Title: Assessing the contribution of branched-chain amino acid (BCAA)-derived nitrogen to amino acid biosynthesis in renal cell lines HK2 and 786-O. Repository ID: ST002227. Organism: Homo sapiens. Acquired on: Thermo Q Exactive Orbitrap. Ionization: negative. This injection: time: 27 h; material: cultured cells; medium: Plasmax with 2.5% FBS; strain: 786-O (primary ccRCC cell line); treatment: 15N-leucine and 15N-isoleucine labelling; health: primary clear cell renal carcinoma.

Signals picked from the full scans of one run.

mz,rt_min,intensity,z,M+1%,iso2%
700.709,17.74,2.4e5,-,-,-
638.733,17.74,2.3e5,-,-,-
180.952,17.74,2.1e5,-,-,-
481.808,17.74,1.8e5,-,-,-
184.946,17.74,1.7e5,-,-,-
269.879,17.74,1.6e5,-,-,-
224.921,17.74,1.5e5,-,-,-
180.938,17.74,1.3e5,-,-,-
380.847,17.74,1.3e5,-,-,-
596.742,17.74,1.3e5,-,-,-
610.719,17.74,1.3e5,-,-,-
521.799,17.74,1.2e5,-,-,-
177.931,17.74,6.5e4,-,-,-
266.913,17.76,7.9e5,-,-,-
488.781,17.76,6.3e5,-,-,-
344.852,17.76,3.7e5,-,-,-
450.787,17.76,2.8e5,-,-,-
518.795,17.76,2.2e5,-,-,-
344.822,17.76,2.1e5,-,-,-
288.874,17.76,1.6e5,-,-,-
534.770,17.76,1.4e5,-,-,-
282.902,17.76,1.3e5,-,-,-
490.779,17.76,1.3e5,-,-,-
466.789,17.76,1.2e5,-,-,-
600.780,17.76,1.2e5,-,-,-
379.832,17.76,1.1e5,-,-,-
144.954,17.76,5.7e4,-,-,-
388.851,17.79,5.4e5,-,-,-
140.939,17.79,4.7e5,-,-,-
282.887,17.79,4.2e5,-,-,-
244.931,17.79,3.8e5,-,-,-
320.843,17.79,3.7e5,-,-,-
278.881,17.79,3.4e5,-,-,-
464.762,17.79,2.9e5,-,-,-
97.984,17.79,2.7e5,-,-,-
426.808,17.79,2.5e5,-,-,-
410.823,17.79,2.5e5,-,-,-
183.934,17.79,2.4e5,-,-,-
232.924,17.79,1.8e5,-,-,-
570.727,17.79,1.7e5,-,-,-
360.826,17.79,1.6e5,-,-,-
119.001,17.79,1.6e5,-,-,-
118.963,17.79,1.4e5,-,-,-
504.755,17.79,1.3e5,-,-,-
158.950,17.79,1.2e5,-,-,-
744.698,17.79,1.1e5,-,-,-
348.874,17.79,4.9e4,-,-,-
194.907,17.81,6.6e5,-,-,-
141.973,17.81,3.0e5,-,-,-
216.915,17.81,2.9e5,-,-,-
404.825,17.81,2.7e5,-,-,-
306.867,17.81,2.6e5,-,-,-
280.882,17.81,1.5e5,-,-,-
676.690,17.81,1.5e5,-,-,-
125.899,17.81,1.5e5,-,-,-
358.799,17.81,1.3e5,-,-,-
238.859,17.81,1.2e5,-,-,-
488.807,17.81,1.1e5,-,-,-
386.846,17.81,9.6e4,-,-,-
141.981,17.81,8.3e4,-,-,-
284.885,17.81,8.2e4,-,-,-
222.902,17.81,8.2e4,-,-,-
114.936,17.81,7.8e4,-,-,-
276.853,17.83,8.2e5,-,-,-
238.888,17.83,6.4e5,-,-,-
236.860,17.83,5.7e5,-,-,-
238.897,17.83,2.1e5,-,-,-
116.964,17.83,8.2e4,-,-,-
139.944,17.83,7.6e4,-,-,-
322.841,17.83,7.3e4,-,-,-
162.947,17.85,4.5e5,-,-,-
154.915,17.85,3.4e5,-,-,-
174.918,17.85,1.3e5,-,-,-
136.962,17.85,1.0e5,-,-,-
196.905,17.85,9.2e4,-,-,-
123.980,17.85,8.2e4,-,-,-
160.936,17.85,6.7e4,-,-,-
298.861,17.85,5.6e4,-,-,-
100.990,17.87,1.9e5,-,-,-
240.889,17.87,1.7e5,-,-,-
180.957,17.87,1.3e5,-,-,-
183.965,17.87,1.0e5,-,-,-
322.870,17.87,9.8e4,-,-,-
254.862,17.87,9.5e4,-,-,-
117.955,17.87,9.2e4,-,-,-
320.834,17.87,8.4e4,-,-,-
134.925,17.87,7.1e4,-,-,-
216.931,17.87,7.0e4,-,-,-
138.019,17.89,5.2e5,-,-,-
125.900,17.89,2.7e5,-,-,-
194.868,17.89,1.5e5,-,-,-
114.936,17.89,9.8e4,-,-,-
116.946,17.89,5.8e4,-,-,-
172.916,17.91,5.6e5,-,-,-
116.928,17.94,3.8e5,-,-,-
145.123,17.94,2.1e5,-,-,-
123.902,17.98,6.4e5,-,-,-
76.970,17.98,1.6e5,-,-,-
140.965,17.98,1.4e5,-,-,-
160.849,17.98,5.4e4,-,-,-
78.959,18.00,1.2e5,-,-,-
115.003,18.00,6.5e4,-,-,-
178.975,18.04,5.7e4,-,-,-
734.733,18.04,5.5e4,-,-,-
100.996,18.11,8.3e4,-,-,-
196.866,18.13,1.4e5,-,-,-
130.963,18.13,6.9e4,-,-,-
372.859,18.13,5.5e4,-,-,-
506.831,18.15,1.2e5,-,-,-
105.936,18.17,7.7e5,-,-,-
364.873,18.19,1.1e5,-,-,-
505.987,18.19,5.2e4,-,-,-
511.809,18.19,4.8e4,-,-,-
158.851,18.19,4.6e4,-,-,-
200.932,18.21,8.9e4,-,-,-
620.782,18.21,6.3e4,-,-,-
347.885,18.23,1.6e5,-,-,-
458.828,18.23,6.2e4,-,-,-
617.773,18.23,4.6e4,-,-,-
101.981,18.26,2.4e5,-,-,-
76.970,18.26,1.8e5,-,-,-
120.972,18.28,2.3e5,-,-,-
612.795,18.28,1.1e5,-,-,-
484.849,18.28,5.8e4,-,-,-
546.823,18.28,5.4e4,-,-,-
100.989,18.30,9.5e4,-,-,-
156.951,18.30,8.5e4,-,-,-
670.756,18.30,6.0e4,-,-,-
134.985,18.32,1.3e5,-,-,-
367.881,18.32,1.0e5,-,-,-
78.919,18.32,9.6e4,-,-,-
450.841,18.32,7.3e4,-,-,-
125.900,18.34,2.2e5,-,-,-
584.787,18.36,5.7e4,1,46,-
85.029,18.38,2.4e5,-,-,-
100.996,18.38,6.7e4,-,-,-
556.804,18.38,4.7e4,-,-,-
609.786,18.40,5.7e4,-,-,-
425.842,18.40,5.4e4,-,-,-
291.895,18.42,8.8e4,-,-,-
564.791,18.45,5.7e4,-,-,-
523.818,18.45,5.3e4,-,-,-
80.012,18.47,6.2e5,1,4,-
125.900,18.49,2.1e5,-,-,-
417.855,18.49,8.8e4,-,-,-
100.996,18.49,5.3e4,-,-,-
397.858,18.55,8.5e4,-,-,-
166.957,18.57,8.5e5,-,-,-
95.980,18.57,2.9e5,-,-,-
139.975,18.57,2.5e5,-,-,-
306.076,18.57,4.9e4,-,-,-
311.891,18.59,8.6e4,-,-,-
344.877,18.61,1.0e5,-,-,-
500.813,18.61,7.9e4,-,-,-
122.967,18.64,8.2e5,-,-,-
129.092,18.64,5.2e5,-,-,-
118.918,18.64,7.6e4,-,-,-
405.845,18.66,7.0e4,-,-,-
115.040,18.68,2.1e5,-,-,-
115.003,18.70,7.0e4,-,-,-
125.900,18.72,1.9e5,-,-,-
606.779,18.72,4.7e4,-,-,-
96.960,18.83,9.0e4,-,-,-
115.003,18.83,7.6e4,-,-,-
76.970,18.86,1.8e5,-,-,-
80.917,18.86,1.8e5,-,-,-
85.029,18.94,2.4e5,-,-,-
125.900,18.94,1.8e5,-,-,-
96.977,18.96,2.1e5,-,-,-
115.003,18.96,8.6e4,-,-,-
121.029,18.98,6.6e5,-,-,-
273.882,19.03,4.6e4,-,-,-
94.964,19.05,1.2e5,-,-,-
129.092,19.07,5.4e5,-,-,-
134.961,19.07,2.5e5,-,-,-
125.900,19.11,1.7e5,-,-,-
117.928,19.13,1.6e5,-,-,-
115.003,19.13,7.9e4,-,-,-
157.123,19.15,8.8e5,-,-,-
84.009,19.18,5.4e5,-,-,-
134.961,19.18,2.5e5,-,-,-
146.965,19.22,7.1e5,-,-,-
308.882,19.22,7.3e4,-,-,-
152.927,19.26,7.4e4,-,-,-
341.868,19.26,7.3e4,-,-,-
157.123,19.28,8.4e5,-,-,-
123.902,19.28,4.6e5,-,-,-
98.024,19.28,2.5e5,-,-,-
144.975,19.35,7.9e5,-,-,-
125.900,19.35,1.5e5,-,-,-
129.092,19.39,5.3e5,-,-,-
76.970,19.39,1.7e5,-,-,-
142.050,19.39,5.7e4,-,-,-
120.972,19.43,3.2e5,-,-,-
447.832,19.48,6.0e4,-,-,-
120.972,19.52,3.3e5,-,-,-
125.900,19.59,1.7e5,-,-,-
195.905,19.61,6.0e5,1,8,-
123.902,19.61,4.3e5,-,-,-
117.928,19.61,3.1e5,-,-,-
272.883,19.61,2.4e5,-,-,-
98.025,19.61,2.3e5,-,-,-
80.012,19.61,2.1e5,-,-,-
192.911,19.61,2.1e5,-,-,-
143.915,19.61,2.0e5,-,-,-
196.903,19.61,1.4e5,-,-,-
114.934,19.61,1.4e5,-,-,-
118.927,19.61,8.3e4,-,-,-
428.825,19.61,4.9e4,-,-,-
134.894,19.61,4.7e4,-,-,-
116.035,19.63,7.1e4,-,-,-
98.024,19.67,2.4e5,-,-,-
76.970,19.80,1.6e5,-,-,-
118.918,19.80,6.8e4,-,-,-
235.904,19.82,5.3e4,-,-,-
219.140,19.82,5.1e4,-,-,-
134.961,19.87,2.6e5,-,-,-
96.977,19.87,2.0e5,-,-,-
98.967,19.89,7.6e4,-,-,-
105.936,19.91,5.2e5,-,-,-
123.902,19.91,4.1e5,-,-,-
144.975,19.93,6.9e5,-,-,-
85.029,19.93,2.2e5,-,-,-
125.900,19.93,1.5e5,-,-,-
129.092,19.97,5.4e5,-,-,-
99.926,19.97,1.2e5,-,-,-
107.934,20.02,2.6e5,-,-,-
76.970,20.04,1.8e5,-,-,-
118.009,20.04,1.3e5,-,-,-
255.900,20.04,6.6e4,-,-,-
192.919,20.06,4.7e4,-,-,-
129.092,20.08,5.3e5,-,-,-
288.886,20.08,1.2e5,-,-,-
98.024,20.10,2.5e5,-,-,-
90.969,20.10,9.4e4,-,-,-
94.964,20.13,1.4e5,-,-,-
388.833,20.17,6.6e4,-,-,-
76.970,20.23,1.7e5,-,-,-
125.900,20.25,1.5e5,-,-,-
157.123,20.34,8.8e5,-,-,-
144.975,20.41,6.2e5,-,-,-
125.900,20.45,1.6e5,-,-,-
96.977,20.49,1.6e5,-,-,-
172.970,20.53,1.8e5,-,-,-
168.961,20.53,1.2e5,-,-,-
129.092,20.56,5.3e5,-,-,-
134.961,20.56,2.7e5,-,-,-
98.024,20.56,2.3e5,-,-,-
250.947,20.58,4.8e4,-,-,-
164.939,20.62,9.7e4,-,-,-
154.959,20.64,7.7e4,-,-,-
120.972,20.66,4.1e5,-,-,-
190.918,20.66,9.2e4,-,-,-
146.965,20.68,3.6e5,-,-,-
194.952,20.68,4.8e4,-,-,-
172.957,20.71,8.3e5,-,-,-
147.030,20.71,5.2e4,-,-,-
148.961,20.73,5.2e4,-,-,-
134.961,20.75,2.6e5,-,-,-
191.019,20.79,1.6e5,-,-,-
256.890,20.81,1.1e5,-,-,-
262.144,20.81,5.8e4,-,-,-
156.943,20.83,8.9e5,-,-,-
165.019,20.86,2.4e5,-,-,-
85.029,20.86,2.3e5,-,-,-
125.900,20.86,1.5e5,-,-,-
322.862,20.86,6.3e4,-,-,-
117.928,20.90,1.9e5,-,-,-
125.900,20.92,1.5e5,-,-,-
144.975,20.99,5.7e5,-,-,-
134.961,21.01,2.5e5,-,-,-
96.977,21.01,1.9e5,-,-,-
125.900,21.05,1.6e5,-,-,-
117.928,21.09,1.4e5,-,-,-
157.123,21.14,8.8e5,-,-,-
76.970,21.18,1.7e5,-,-,-
142.917,21.20,1.9e5,-,-,-
80.917,21.22,2.6e5,-,-,-
156.943,21.24,5.9e5,-,-,-
157.123,21.28,8.9e5,-,-,-
80.917,21.28,2.8e5,-,-,-
78.919,21.28,2.1e5,-,-,-
76.970,21.28,1.7e5,-,-,-
140.919,21.31,1.9e5,-,-,-
355.187,21.31,5.5e4,-,-,-
235.121,21.33,9.5e4,-,-,-
78.919,21.37,2.1e5,-,-,-
286.238,21.39,4.9e4,-,-,-
129.092,21.44,5.7e5,-,-,-
98.024,21.44,2.5e5,-,-,-
165.894,21.48,5.4e4,-,-,-
144.975,21.52,5.3e5,-,-,-
157.123,21.54,8.5e5,-,-,-
107.934,21.54,4.8e5,-,-,-
144.975,21.67,4.8e5,-,-,-
107.934,21.76,5.9e5,-,-,-
337.905,21.76,5.7e4,-,-,-
171.968,21.76,5.3e4,-,-,-
129.092,21.78,5.6e5,-,-,-
144.975,21.80,5.2e5,-,-,-
205.159,21.80,2.9e5,1,21,-
98.024,21.80,2.4e5,-,-,-
80.917,21.80,2.3e5,-,-,-
118.918,21.80,9.9e4,-,-,-
85.029,21.87,2.3e5,-,-,-
83.036,21.87,7.2e4,-,-,-
116.928,21.89,5.7e5,-,-,-
370.872,21.95,4.8e4,-,-,-
118.918,22.04,1.2e5,-,-,-
76.970,22.11,1.6e5,-,-,-
115.040,22.13,2.0e5,-,-,-
116.928,22.15,5.4e5,-,-,-
129.092,22.19,5.6e5,-,-,-
98.024,22.24,2.3e5,-,-,-
414.846,22.28,5.3e4,-,-,-
145.123,22.30,2.0e5,-,-,-
96.969,22.34,4.3e5,-,-,-
116.928,22.34,3.8e5,-,-,-
96.977,22.34,1.7e5,-,-,-
98.025,22.36,2.4e5,-,-,-
118.918,22.47,1.2e5,-,-,-
129.092,22.51,5.9e5,-,-,-
116.928,22.51,3.7e5,-,-,-
144.975,22.56,5.2e5,-,-,-
142.050,22.56,4.9e4,-,-,-
417.855,22.60,7.0e4,-,-,-
96.969,22.69,3.6e5,-,-,-
76.970,22.71,1.6e5,-,-,-
114.936,22.73,2.1e5,-,-,-
85.029,22.75,2.3e5,-,-,-
311.891,22.75,7.6e4,-,-,-
467.828,22.75,4.8e4,-,-,-
84.009,22.77,5.2e5,-,-,-
107.934,22.79,6.1e5,-,-,-
95.980,22.79,2.3e5,-,-,-
361.863,22.79,6.1e4,-,-,-
96.969,22.84,3.8e5,-,-,-
118.918,22.88,8.1e4,-,-,-
157.123,22.94,8.7e5,-,-,-
447.832,22.97,5.5e4,-,-,-
144.975,22.99,5.0e5,-,-,-
96.969,23.01,3.5e5,-,-,-
76.970,23.03,1.4e5,-,-,-
118.918,23.05,9.0e4,-,-,-
107.934,23.10,5.4e5,-,-,-
94.993,23.16,2.7e5,-,-,-
85.029,23.16,2.5e5,-,-,-
107.934,23.18,5.3e5,-,-,-
219.166,23.18,7.9e4,-,-,-
98.024,23.29,2.3e5,-,-,-
129.092,23.31,5.6e5,-,-,-
107.934,23.36,5.6e5,-,-,-
95.980,23.36,2.3e5,-,-,-
129.092,23.38,5.6e5,-,-,-
129.092,23.55,5.4e5,-,-,-
118.918,23.55,6.3e4,-,-,-
96.977,23.57,1.7e5,-,-,-
114.936,23.68,2.2e5,-,-,-
606.778,23.68,5.0e4,-,-,-
95.980,23.72,2.3e5,-,-,-
145.123,23.72,2.0e5,-,-,-
118.918,23.72,6.0e4,-,-,-
144.975,23.74,4.5e5,-,-,-
98.025,23.81,2.4e5,-,-,-
103.999,23.81,2.4e5,-,-,-
116.900,23.81,4.6e4,-,-,-
76.970,23.87,1.6e5,-,-,-
96.009,23.91,1.9e5,-,-,-
85.029,23.93,2.2e5,-,-,-
76.970,23.93,1.6e5,-,-,-
219.142,23.98,4.8e4,-,-,-
103.999,24.02,2.6e5,-,-,-
85.029,24.04,2.3e5,-,-,-
107.934,24.08,5.7e5,-,-,-
114.936,24.11,2.2e5,-,-,-
94.993,24.13,1.4e5,-,-,-
129.092,24.20,5.7e5,-,-,-
90.971,24.26,8.4e5,-,-,-
76.970,24.28,1.6e5,-,-,-
129.092,24.35,5.8e5,-,-,-
95.980,24.35,2.2e5,-,-,-
145.123,24.35,2.0e5,-,-,-
76.970,24.35,1.5e5,-,-,-
103.999,24.37,2.8e5,-,-,-
90.971,24.43,8.2e5,-,-,-
85.029,24.46,2.3e5,-,-,-
76.970,24.50,1.4e5,-,-,-
129.092,24.52,5.5e5,-,-,-
219.207,24.52,5.0e4,-,-,-
80.917,24.54,1.3e5,-,-,-
114.936,24.59,2.2e5,-,-,-
146.965,24.61,6.7e5,-,-,-
76.970,24.61,1.6e5,-,-,-
85.029,24.63,2.2e5,-,-,-
138.019,24.78,5.3e5,-,-,-
76.970,24.78,1.4e5,-,-,-
103.999,24.80,3.5e5,-,-,-
85.029,24.82,2.4e5,-,-,-
114.936,24.89,2.4e5,-,-,-
138.019,24.97,4.9e5,-,-,-
